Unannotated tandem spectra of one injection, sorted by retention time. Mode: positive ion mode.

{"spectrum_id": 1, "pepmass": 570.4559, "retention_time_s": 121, "mz_values": [89.0613, 133.0857, 177.1123, 221.1375, 283.1740, 327.1989, 371.2259, 511.2765, 512.3568, 553.4256, 570.4539], "intensity_values": [40, 84, 51, 16, 10, 15, 325, 43, 45, 117, 999]}

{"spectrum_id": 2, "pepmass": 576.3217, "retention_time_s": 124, "mz_values": [88.1143, 119.0869, 133.0659, 263.1290, 307.1187, 397.2020, 411.1806, 531.2747, 576.3242], "intensity_values": [310, 212, 45, 84, 29, 85, 42, 524, 999]}

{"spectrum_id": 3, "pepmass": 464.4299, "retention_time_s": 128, "mz_values": [88.1135, 171.1404, 207.0411, 282.0604, 292.2968, 310.3073, 446.2719, 446.2981, 447.3387, 464.4335], "intensity_values": [741, 47, 32, 59, 148, 24, 47, 81, 56, 999]}

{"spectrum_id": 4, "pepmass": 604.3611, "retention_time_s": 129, "mz_values": [74.0991, 116.1450, 119.0892, 146.9816, 263.0486, 341.3045, 433.1578, 487.2748, 531.2734, 546.3497, 604.3574], "intensity_values": [114, 19, 16, 33, 17, 20, 14, 178, 82, 398, 999]}

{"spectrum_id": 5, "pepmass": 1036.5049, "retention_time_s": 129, "mz_values": [397.1994, 531.2722, 547.2678, 548.2952, 1036.5029], "intensity_values": [57, 999, 42, 509, 450]}

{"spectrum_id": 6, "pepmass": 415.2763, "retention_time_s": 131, "mz_values": [295.1948, 355.2152, 355.2511, 415.2808], "intensity_values": [999, 181, 58, 220]}

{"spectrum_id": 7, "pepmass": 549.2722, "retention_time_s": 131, "mz_values": [119.0867, 120.0898, 133.0659, 263.1277, 264.1322, 377.0921, 397.1992, 398.2047, 412.1837, 489.2145, 532.2771], "intensity_values": [308, 121, 68, 72, 66, 55, 43, 111, 59, 60, 999]}

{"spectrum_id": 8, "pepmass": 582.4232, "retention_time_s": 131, "mz_values": [184.0733, 506.3615, 524.3696, 582.4195], "intensity_values": [310, 39, 999, 173]}

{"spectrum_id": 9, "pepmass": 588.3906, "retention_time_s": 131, "mz_values": [83.0869, 100.1135, 321.0265, 377.0872, 433.1519, 465.2387, 468.1617, 489.2186, 528.2103, 530.3732, 546.3494, 571.2946, 586.4659, 588.3901], "intensity_values": [36, 481, 68, 141, 999, 99, 204, 85, 66, 64, 84, 65, 52, 248]}

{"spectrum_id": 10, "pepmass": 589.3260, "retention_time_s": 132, "mz_values": [59.0640, 531.2766, 587.4531, 589.3250], "intensity_values": [204, 14, 12, 999]}

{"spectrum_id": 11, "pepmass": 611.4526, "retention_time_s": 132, "mz_values": [184.0729, 295.1947, 524.3698, 551.4334], "intensity_values": [183, 982, 558, 999]}

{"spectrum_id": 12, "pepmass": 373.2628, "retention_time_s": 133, "mz_values": [79.0563, 148.1197, 162.1364, 180.1845, 245.2304, 246.2306, 263.2372, 264.2423, 284.2682, 295.1932, 338.2760, 355.2080, 356.1059, 356.2873], "intensity_values": [83, 106, 96, 82, 140, 285, 199, 999, 201, 833, 606, 177, 111, 451]}

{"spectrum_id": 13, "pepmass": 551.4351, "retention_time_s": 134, "mz_values": [119.0863, 120.0903, 184.0731, 237.1647, 295.1937, 400.2134, 506.3601, 507.3606, 521.2650, 533.2807, 534.2864, 551.4299], "intensity_values": [84, 52, 122, 31, 900, 29, 49, 79, 39, 45, 471, 999]}

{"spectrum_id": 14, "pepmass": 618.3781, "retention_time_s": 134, "mz_values": [88.1135, 429.2689, 531.2543, 531.2737, 547.3602, 558.4297, 558.4520, 559.1808, 618.3762], "intensity_values": [201, 8, 6, 12, 9, 14, 19, 6, 999]}

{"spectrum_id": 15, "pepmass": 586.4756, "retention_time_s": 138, "mz_values": [89.0604, 133.0854, 134.0894, 177.1121, 178.1136, 371.2298, 372.2305, 373.2336, 528.3776, 555.3334, 556.3411, 569.4487, 569.8049, 586.4766], "intensity_values": [18, 44, 18, 21, 15, 41, 108, 130, 26, 17, 8, 43, 12, 999]}

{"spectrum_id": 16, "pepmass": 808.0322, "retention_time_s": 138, "mz_values": [487.2752, 546.3515, 808.0287], "intensity_values": [239, 999, 288]}

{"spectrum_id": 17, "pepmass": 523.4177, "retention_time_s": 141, "mz_values": [59.0630, 88.1103, 104.1148, 184.0735, 185.0742, 185.0839, 220.1216, 403.2087, 505.3507, 506.3648], "intensity_values": [307, 83, 115, 822, 128, 77, 75, 999, 481, 552]}

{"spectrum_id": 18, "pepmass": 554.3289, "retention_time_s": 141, "mz_values": [104.1072, 147.0176, 184.0795, 321.0290, 377.0887, 433.1497, 481.1238, 487.2854, 494.1776, 496.3204, 503.2530, 537.1927, 546.3535, 554.3354], "intensity_values": [116, 39, 57, 216, 561, 388, 50, 120, 118, 67, 87, 999, 204, 580]}

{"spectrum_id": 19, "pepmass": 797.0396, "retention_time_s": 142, "mz_values": [184.0727, 487.2789, 506.3567, 524.3702, 546.3534, 797.0363], "intensity_values": [50, 147, 52, 699, 999, 372]}

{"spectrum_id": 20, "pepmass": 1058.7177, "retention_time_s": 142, "mz_values": [524.3682, 546.3533, 1047.7332, 1058.7173], "intensity_values": [97, 50, 456, 999]}

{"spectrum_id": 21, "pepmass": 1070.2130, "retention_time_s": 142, "mz_values": [487.2777, 488.2801, 546.3524, 547.3561, 805.0223, 1070.2151], "intensity_values": [254, 25, 833, 225, 27, 999]}

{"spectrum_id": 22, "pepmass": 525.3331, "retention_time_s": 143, "mz_values": [86.0981, 104.1079, 105.1113, 125.0002, 166.0626, 184.0728, 185.0761, 258.1097, 341.3040, 342.3084, 448.2897, 507.3623, 523.7020], "intensity_values": [60, 258, 107, 103, 37, 818, 438, 49, 33, 125, 61, 999, 75]}

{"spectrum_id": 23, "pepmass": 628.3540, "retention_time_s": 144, "mz_values": [104.1085, 133.0865, 177.1130, 415.2527, 465.2343, 487.2777, 546.3516, 568.3329, 611.4696, 628.3540], "intensity_values": [74, 66, 37, 91, 270, 406, 999, 131, 261, 822]}

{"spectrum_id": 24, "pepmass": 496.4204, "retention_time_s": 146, "mz_values": [89.0610, 133.0861, 177.1120, 184.0721, 195.1214, 239.1483, 283.1747, 479.3930, 496.4180], "intensity_values": [119, 185, 96, 39, 27, 30, 824, 265, 999]}

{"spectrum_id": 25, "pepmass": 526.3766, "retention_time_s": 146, "mz_values": [86.0974, 104.1076, 105.1103, 124.9997, 184.0730, 185.0755, 186.0768, 343.3113, 449.2912, 508.3649, 524.7007, 526.3745], "intensity_values": [7, 40, 15, 10, 155, 68, 52, 9, 6, 124, 5, 999]}

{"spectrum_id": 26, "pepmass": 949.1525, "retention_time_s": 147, "mz_values": [104.1057, 487.2900, 524.3602, 546.3448, 547.3447, 547.3677, 808.0261, 889.5570, 949.1443], "intensity_values": [36, 197, 82, 690, 115, 104, 999, 107, 654]}

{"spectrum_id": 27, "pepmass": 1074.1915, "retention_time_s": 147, "mz_values": [104.1094, 506.3490, 524.3457, 524.3698, 546.3329, 546.3598, 791.4684, 997.5489, 1074.1925], "intensity_values": [16, 18, 36, 104, 25, 30, 7, 33, 999]}

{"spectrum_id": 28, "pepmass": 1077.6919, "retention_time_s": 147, "mz_values": [487.2846, 524.3703, 546.3518, 547.3519, 562.3287, 563.3271, 659.2996, 794.9819, 957.5087, 1043.6187, 1043.6667, 1059.6407, 1069.7086, 1077.6781], "intensity_values": [84, 49, 999, 656, 160, 34, 33, 133, 48, 164, 42, 36, 55, 290]}

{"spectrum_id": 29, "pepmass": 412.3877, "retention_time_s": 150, "mz_values": [59.0629, 83.0891, 88.1147, 100.1135, 133.0632, 352.3098, 352.3359, 376.2905, 376.3278, 395.1989, 395.2499, 395.3293, 395.3644, 412.3919], "intensity_values": [352, 21, 96, 341, 31, 42, 38, 18, 88, 27, 36, 18, 27, 999]}

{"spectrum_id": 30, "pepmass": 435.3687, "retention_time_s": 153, "mz_values": [84.0825, 88.1134, 89.0595, 133.0853, 183.0438, 229.0010, 239.1477, 269.1247, 295.1607, 348.2052, 352.2068, 375.2553, 379.1176, 435.3657], "intensity_values": [85, 179, 112, 116, 125, 386, 775, 101, 106, 115, 203, 180, 90, 999]}

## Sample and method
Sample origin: Rattus norvegicus
Treatment: untrained control
Method: RP LC-QTOF
Material: plasma
Sex: Female
Time: 106 week of age
Strain: high responder to training (HRT)
Dataset: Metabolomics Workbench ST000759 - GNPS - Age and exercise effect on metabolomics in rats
